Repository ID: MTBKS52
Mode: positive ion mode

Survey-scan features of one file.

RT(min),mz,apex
0.72,612.841,1.0e2
0.72,525.870,9.4e1
0.72,270.935,9.3e1
0.72,527.852,9.2e1
0.72,441.848,9.2e1
0.73,110.002,8.0e2
0.73,111.012,3.6e2
0.73,225.983,2.3e2
0.73,269.941,9.0e1
0.76,322.851,5.2e2
0.78,526.721,2.1e2
0.78,528.716,1.2e2
0.79,292.835,8.1e2
0.79,542.693,6.5e2
0.79,274.864,2.6e2
0.79,290.833,2.6e3
0.79,206.876,1.6e3
0.79,122.925,1.1e3
0.79,458.743,5.5e2
0.79,208.880,5.2e2
0.79,544.692,3.4e2
0.79,460.739,2.6e2
0.79,124.927,2.0e2
0.79,800.501,2.0e2
0.79,291.841,1.3e2
0.79,790.497,1.2e2
0.79,702.578,1.1e2
0.79,808.485,1.1e2
0.79,878.502,1.0e2
0.79,876.444,9.0e1
0.81,208.968,1.2e3
0.81,112.900,5.1e2
0.83,185.031,3.9e2
0.83,171.016,3.5e2
0.83,204.867,2.7e2
0.83,340.789,1.6e2
0.84,105.115,1.0e2
0.85,186.016,1.8e2
0.85,258.100,1.5e2
0.85,148.057,6.0e2
0.85,130.048,5.0e2
0.85,147.078,2.4e2
0.85,174.892,1.8e2
0.85,102.059,1.6e2
0.85,310.813,9.1e1
0.86,215.014,2.1e2
0.86,104.074,1.9e2
0.87,219.021,2.5e2
0.89,455.086,1.0e3
0.91,263.007,3.8e2
0.92,476.133,1.2e2
0.92,161.093,1.1e2
0.93,348.050,1.1e3
0.93,543.093,9.3e2
0.93,276.108,6.0e2
0.93,335.047,4.8e2
0.93,116.072,2.7e2
0.93,127.042,2.3e2
0.93,123.058,1.6e2
0.93,145.050,1.4e2
0.93,325.026,1.2e2
0.93,867.185,1.1e2
0.93,1047.199,9.5e1
0.94,383.056,9.5e2
0.94,484.084,1.6e2
0.94,707.158,1.3e2
0.94,514.093,1.2e2
0.94,1066.219,1.1e2
0.94,525.125,1.0e2
0.94,673.122,9.3e1
0.95,381.040,3.5e3
0.95,382.056,1.2e3
0.95,723.140,5.1e2
0.95,365.086,4.7e2
0.96,460.175,2.9e2
0.96,118.088,2.7e2
0.96,797.066,1.1e2
0.96,229.150,1.0e2
0.97,277.023,1.4e2
0.97,859.052,1.2e2
0.99,623.020,1.6e2
1.00,242.981,5.9e2
1.01,263.009,1.9e2
1.19,383.059,1.1e2
1.22,276.107,1.0e2
1.32,484.087,2.3e2
1.32,118.089,2.3e2
1.33,348.049,1.2e3
1.33,364.049,1.3e2
1.34,185.006,1.4e2
1.42,133.036,1.2e2
1.44,150.057,1.8e2
1.49,242.984,3.1e2
1.49,169.012,2.8e2
1.49,462.952,1.1e2
1.49,113.029,1.1e2
1.49,449.949,1.0e2
1.49,125.026,9.0e1
1.50,165.055,9.0e1
1.51,393.960,2.8e2
